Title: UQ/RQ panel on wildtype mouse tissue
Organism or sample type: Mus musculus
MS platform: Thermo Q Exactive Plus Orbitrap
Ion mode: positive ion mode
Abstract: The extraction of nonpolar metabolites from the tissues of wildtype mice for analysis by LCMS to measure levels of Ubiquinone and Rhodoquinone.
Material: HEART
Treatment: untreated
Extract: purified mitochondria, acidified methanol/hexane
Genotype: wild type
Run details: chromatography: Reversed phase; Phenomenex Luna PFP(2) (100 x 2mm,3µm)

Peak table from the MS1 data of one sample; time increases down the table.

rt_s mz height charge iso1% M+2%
323 901.727 2.8e4 - - -
323 710.511 2.7e4 - - -
324 732.546 3.8e4 1 41 -
324 753.513 3.4e4 1 42 -
324 771.653 3.3e4 - - -
324 762.561 3.0e4 - - -
324 748.561 2.8e4 - - -
324 687.402 2.8e4 1 30 -
324 776.578 2.4e4 - - -
324 744.582 2.3e4 - - -
324 764.707 2.3e4 - - -
324 984.804 2.2e4 - - -
324 674.510 1.8e4 - - -
324 717.556 1.8e4 - - -
325 838.756 8.4e4 - - -
325 686.408 7.7e4 - - -
325 729.561 5.7e4 - - -
325 730.565 5.6e4 - - -
325 935.712 5.4e4 - - -
325 727.589 5.2e4 - - -
325 796.649 4.4e4 - - -
325 761.583 4.4e4 - - -
325 710.632 4.1e4 1 62 -
325 748.552 3.4e4 - - -
325 933.675 3.3e4 - - -
325 666.466 3.0e4 - - -
325 815.676 2.8e4 - - -
325 792.582 2.6e4 - - -
325 731.586 2.5e4 - - -
325 661.502 2.2e4 - - -
325 775.578 1.8e4 - - -
325 635.651 1.8e4 - - -
325 743.629 1.8e4 - - -
325 758.573 1.8e4 - - -
325 619.429 1.7e4 - - -
325 713.641 1.7e4 - - -
325 829.736 7.0e4 1 60 -
325 614.484 4.0e4 - - -
325 817.704 3.7e4 - - -
325 658.506 3.1e4 - - -
326 909.707 8.7e4 1 69 -
326 940.795 6.4e4 1 76 -
326 852.738 3.3e4 - - -
326 947.720 3.3e4 - - -
326 751.525 2.5e4 - - -
326 647.415 1.8e4 - - -
326 905.773 5.3e4 - - -
326 884.710 4.9e4 - - -
326 826.724 3.9e4 - - -
326 965.699 3.8e4 - - -
326 958.787 3.5e4 - - -
326 859.688 3.2e4 - - -
326 658.632 3.0e4 1 64 -
326 787.601 2.5e4 - - -
326 963.704 2.2e4 - - -
326 831.657 2.2e4 - - -
326 676.658 2.2e4 1 54 -
326 640.661 1.9e4 - - -
326 799.713 1.9e4 - - -
326 600.607 1.7e4 - - -
327 881.777 7.7e4 - - -
327 922.758 7.5e4 - - -
327 930.775 6.6e4 - - -
327 878.756 5.5e4 1 76 -
327 982.803 2.1e4 1 96 -
327 960.778 2.0e4 - - -
327 778.728 1.9e4 - - -
328 716.553 3.8e4 - - -
328 857.739 3.1e4 - - -
328 800.712 2.3e4 1 80 -
328 875.760 1.7e4 - - -
328 672.627 5.9e4 1 57 21
328 608.642 4.6e4 - - -
328 956.776 3.4e4 - - -
328 999.744 2.7e4 - - -
328 669.622 2.5e4 - - -
328 790.582 2.0e4 - - -
328 879.600 1.7e4 - - -
329 882.784 7.0e4 - - -
329 610.606 6.9e4 1 53 -
329 737.552 5.8e4 - - -
329 621.444 4.8e4 - - -
329 796.526 4.3e4 - - -
329 710.498 2.4e4 - - -
329 848.783 2.4e4 - - -
329 605.407 1.8e4 - - -
329 784.578 1.7e4 - - -
329 605.526 1.7e4 - - -
329 866.734 7.8e4 - - -
329 891.804 7.7e4 - - -
329 939.751 6.7e4 - - -
329 900.751 6.1e4 1 89 71
329 817.461 5.3e4 - - -
329 929.733 4.7e4 - - -
329 635.468 3.1e4 - - -
329 824.588 3.0e4 - - -
329 955.769 2.7e4 - - -
329 787.596 2.6e4 - - -
329 811.732 2.6e4 - - -
329 986.794 2.2e4 - - -
330 929.746 4.3e4 - - -
330 977.732 3.7e4 - - -
330 694.680 3.4e4 - - -
330 874.761 2.8e4 - - -
330 854.732 2.8e4 - - -
330 828.712 2.8e4 - - -
330 645.492 2.4e4 - - -
330 738.545 2.3e4 - - -
330 792.754 2.2e4 - - -
331 934.821 6.9e4 - - -
331 642.505 3.3e4 - - -
331 827.716 2.8e4 - - -
331 793.601 2.8e4 - - -
331 978.714 1.8e4 - - -
331 791.545 1.8e4 - - -
331 722.702 1.7e4 - - -
331 931.735 5.4e4 - - -
331 905.756 4.1e4 - - -
331 788.624 3.6e4 - - -
331 787.604 2.9e4 - - -
331 629.500 2.3e4 - - -
331 649.428 2.3e4 - - -
331 656.522 2.0e4 - - -
332 924.738 4.6e4 - - -
332 954.786 3.1e4 - - -
332 774.588 2.4e4 - - -
332 879.777 2.4e4 - - -
332 726.461 2.1e4 - - -
332 720.709 2.0e4 - - -
332 875.739 2.0e4 - - -
332 854.585 1.7e4 - - -
333 883.701 7.1e4 - - -
333 600.471 5.3e4 - - -
333 925.731 5.1e4 - - -
333 748.549 3.1e4 - - -
333 764.715 2.5e4 - - -
333 748.722 2.5e4 1 56 76
333 601.453 2.4e4 - - -
333 720.725 2.1e4 - - -
333 699.405 2.1e4 - - -
333 777.581 2.0e4 - - -
333 876.797 1.8e4 - - -
333 985.280 1.7e4 - - -
333 825.720 1.7e4 - - -
333 840.719 7.8e4 - - -
333 927.761 6.4e4 1 83 -
333 906.803 3.1e4 - - -
333 858.669 2.6e4 - - -
334 948.780 3.5e4 - - -
334 631.537 2.1e4 - - -
334 679.677 2.8e4 - - -
334 954.770 2.7e4 - - -
334 683.635 2.2e4 - - -
334 956.758 1.7e4 - - -
335 845.702 7.2e4 1 64 -
335 815.680 4.2e4 - - -
336 717.433 2.5e4 1 60 -
336 979.749 2.1e4 - - -
336 907.667 1.9e4 - - -
336 837.592 1.9e4 - - -
336 645.499 3.2e4 1 34 -
336 659.508 2.2e4 - - -
336 603.443 1.8e4 - - -
336 824.089 1.8e4 1 75 -
337 658.514 3.0e4 - - -
337 713.557 1.7e4 - - -
337 821.660 2.7e4 - - -
337 848.653 2.6e4 - - -
338 975.741 9.0e4 1 68 -
338 873.699 8.5e4 1 67 -
338 863.777 6.3e4 - - -
338 915.697 6.2e4 - - -
338 847.677 5.7e4 - - -
338 816.717 4.1e4 - - -
338 645.494 3.3e4 1 32 -
338 710.512 3.1e4 - - -
338 790.707 2.1e4 1 56 -
338 744.574 1.9e4 - - -
338 837.606 1.7e4 1 81 -
339 997.809 7.3e4 - - -
339 863.629 2.6e4 1 62 -
339 673.647 2.3e4 - - -
339 649.438 1.8e4 - - -
339 991.717 5.4e4 1 69 -
339 889.650 3.1e4 - - -
339 837.759 2.5e4 - - -
339 690.676 2.3e4 1 54 -
339 792.745 1.8e4 - - -
340 850.780 2.0e4 - - -
341 900.741 5.8e4 - - -
341 808.599 3.7e4 1 55 -
341 764.689 2.7e4 - - -
341 611.616 2.4e4 - - -
341 820.774 1.9e4 - - -
341 939.748 7.0e4 - - -
341 834.737 2.0e4 1 56 -
341 860.741 1.9e4 - - -
342 652.664 5.0e4 1 43 -
342 940.764 4.4e4 - - -
342 664.656 3.6e4 1 48 -
342 840.757 2.5e4 - - -
342 908.788 2.1e4 - - -
342 651.663 1.9e4 - - -
342 739.681 1.8e4 - - -
342 826.737 1.7e4 - - -
342 942.836 6.0e4 1 80 -
342 672.527 4.5e4 1 47 -
342 604.526 4.3e4 1 36 -
342 887.719 4.1e4 - - -
342 786.601 3.8e4 - - -
342 928.761 2.7e4 - - -
342 762.568 2.6e4 - - -
342 881.746 2.5e4 1 75 -
342 646.643 2.5e4 - - -
342 885.764 2.3e4 - - -
342 814.641 2.0e4 - - -
342 851.762 2.0e4 - - -
342 806.757 1.9e4 - - -
343 915.809 7.7e4 - - -
343 968.708 5.9e4 - - -
343 941.710 4.6e4 - - -
343 911.706 4.5e4 - - -
343 935.710 4.2e4 - - -
343 953.762 4.2e4 - - -
343 793.602 3.5e4 - - -
343 910.685 3.4e4 - - -
343 615.489 3.2e4 - - -
343 930.774 2.9e4 - - -
343 755.692 2.5e4 - - -
343 750.730 2.3e4 - - -
343 611.355 2.3e4 - - -
343 936.697 2.2e4 - - -
343 879.611 2.0e4 - - -
343 651.562 1.8e4 - - -
343 778.745 1.8e4 - - -
344 792.592 3.6e4 - - -
344 932.797 2.9e4 - - -
344 886.756 2.5e4 - - -
344 850.771 2.1e4 - - -
344 693.465 1.8e4 - - -
345 833.598 1.7e4 - - -
345 647.416 1.7e4 - - -
346 697.651 5.8e4 1 49 -
346 675.665 5.5e4 1 45 13
346 993.714 2.3e4 - - -
346 904.820 2.2e4 - - -
346 640.586 2.0e4 - - -
347 886.736 2.6e4 - - -
347 885.696 3.2e4 - - -
347 661.507 2.1e4 - - -
347 792.753 1.9e4 - - -
347 764.551 1.8e4 - - -
347 797.706 1.7e4 - - -
348 924.800 5.3e4 - - -
348 886.717 3.1e4 - - -
348 720.732 2.9e4 - - -
348 880.783 2.4e4 - - -
348 931.803 2.3e4 - - -
349 838.763 3.1e4 1 84 -
349 907.724 3.1e4 - - -
349 787.605 2.5e4 - - -
349 861.691 2.0e4 - - -
349 998.817 5.4e4 1 53 -
349 934.723 4.0e4 - - -
349 959.742 3.9e4 - - -
349 833.589 1.8e4 - - -
349 936.739 1.7e4 - - -
350 856.740 4.5e4 - - -
350 960.733 2.4e4 1 95 -
350 790.583 1.8e4 - - -
350 848.809 1.7e4 - - -
350 954.790 5.7e4 1 93 -
350 902.775 5.2e4 - - -
350 621.631 4.3e4 1 52 14
350 611.614 2.8e4 - - -
350 876.797 2.6e4 - - -
350 938.758 2.1e4 - - -
351 933.725 6.6e4 - - -
351 700.556 2.3e4 - - -
351 643.611 1.8e4 - - -
351 830.747 1.8e4 - - -
352 900.722 7.1e4 - - -
352 956.803 4.6e4 - - -
352 853.740 2.8e4 - - -
352 881.758 2.7e4 - - -
352 687.390 2.5e4 - - -
352 883.760 2.2e4 - - -
352 832.627 1.8e4 - - -
352 915.673 8.2e4 - - -
352 903.779 4.3e4 1 71 -
352 906.815 3.0e4 - - -
352 993.719 2.9e4 - - -
352 746.561 2.3e4 - - -
352 827.726 2.2e4 1 52 -
352 855.745 2.0e4 - - -
352 790.590 1.9e4 - - -
352 818.468 1.9e4 - - -
352 733.545 1.8e4 - - -
352 924.289 1.8e4 1 58 -
353 974.818 5.1e4 1 54 -
353 994.737 2.0e4 - - -
353 878.788 1.7e4 - - -
353 977.751 3.3e4 1 75 -
353 983.670 2.9e4 1 80 61
353 880.773 2.8e4 - - -
353 612.506 1.8e4 - - -
354 835.568 2.0e4 - - -
354 848.788 1.8e4 - - -
354 689.521 1.7e4 - - -
354 705.518 1.7e4 - - -
355 889.658 3.1e4 - - -
355 776.743 2.2e4 1 48 -
355 790.747 1.7e4 1 81 -
355 749.543 1.7e4 - - -
355 944.848 8.3e4 1 82 -
355 879.594 2.1e4 - - -
355 791.556 1.9e4 - - -
356 885.706 4.6e4 1 64 48
356 704.518 2.6e4 - - -
356 878.284 1.9e4 1 68 59
356 934.822 1.9e4 - - -
356 881.777 1.9e4 - - -
357 617.519 8.5e4 1 43 14
357 861.677 5.9e4 - - -
357 616.465 4.0e4 - - -
357 796.530 3.7e4 - - -
357 893.804 3.7e4 - - -
357 848.763 3.3e4 - - -
357 932.818 2.9e4 - - -
357 687.385 2.6e4 - - -
357 776.579 2.3e4 - - -
357 649.434 2.1e4 - - -
357 940.755 2.1e4 - - -
357 862.676 7.4e4 - - -
357 937.721 6.8e4 1 58 -
357 998.824 3.2e4 1 46 -
357 975.787 1.9e4 - - -
358 955.772 1.8e4 - - -
358 907.644 3.7e4 - - -
358 661.500 2.6e4 - - -
359 665.585 3.4e4 1 46 -
359 935.657 2.5e4 - - -
359 710.509 2.4e4 - - -
360 823.678 8.5e4 1 55 26
360 919.828 5.8e4 - - -
360 960.667 2.9e4 1 84 -
360 879.768 2.1e4 - - -
360 815.652 1.9e4 - - -
360 839.646 7.4e4 - - -
360 867.669 4.6e4 - - -
360 840.669 4.3e4 1 50 33
360 669.424 3.7e4 - - -
360 813.629 3.5e4 - - -
360 633.640 2.9e4 - - -
360 904.707 2.0e4 - - -
360 605.413 2.0e4 - - -
360 677.484 1.9e4 - - -
360 816.638 1.7e4 - - -
361 792.716 6.0e4 1 51 -
361 892.814 5.0e4 - - -
361 797.665 4.3e4 1 59 -
361 959.676 4.0e4 - - -
361 814.639 3.4e4 - - -
361 861.500 2.4e4 - - -
361 914.754 2.1e4 - - -
361 766.693 2.2e4 1 70 -
361 908.650 1.9e4 - - -
363 787.612 2.5e4 - - -
363 779.152 4.7e4 1 58 72
363 933.660 4.6e4 - - -
363 642.510 3.7e4 - - -
363 649.432 2.1e4 - - -
363 612.513 1.7e4 - - -
364 687.404 2.6e4 - - -
364 689.524 2.0e4 - - -
364 940.789 1.7e4 - - -
365 610.614 6.1e4 - - -
365 926.800 5.2e4 - - -
365 793.592 2.7e4 - - -
365 952.841 2.2e4 - - -
365 940.769 2.0e4 - - -
365 685.220 1.8e4 - - -
366 879.609 1.7e4 - - -
366 727.463 1.7e4 - - -
366 792.593 3.0e4 - - -
366 808.659 2.9e4 1 60 -
366 909.791 2.3e4 - - -
366 915.736 2.2e4 - - -
366 832.626 1.7e4 - - -
366 908.813 1.7e4 - - -
367 894.834 4.4e4 - - -
367 908.794 1.7e4 - - -
368 610.621 5.6e4 - - -
368 631.543 2.2e4 - - -
368 693.470 1.7e4 - - -
368 986.684 2.1e4 - - -
368 946.848 2.0e4 - - -
368 977.849 1.7e4 - - -
368 946.718 1.7e4 - - -
369 920.849 5.9e4 - - -
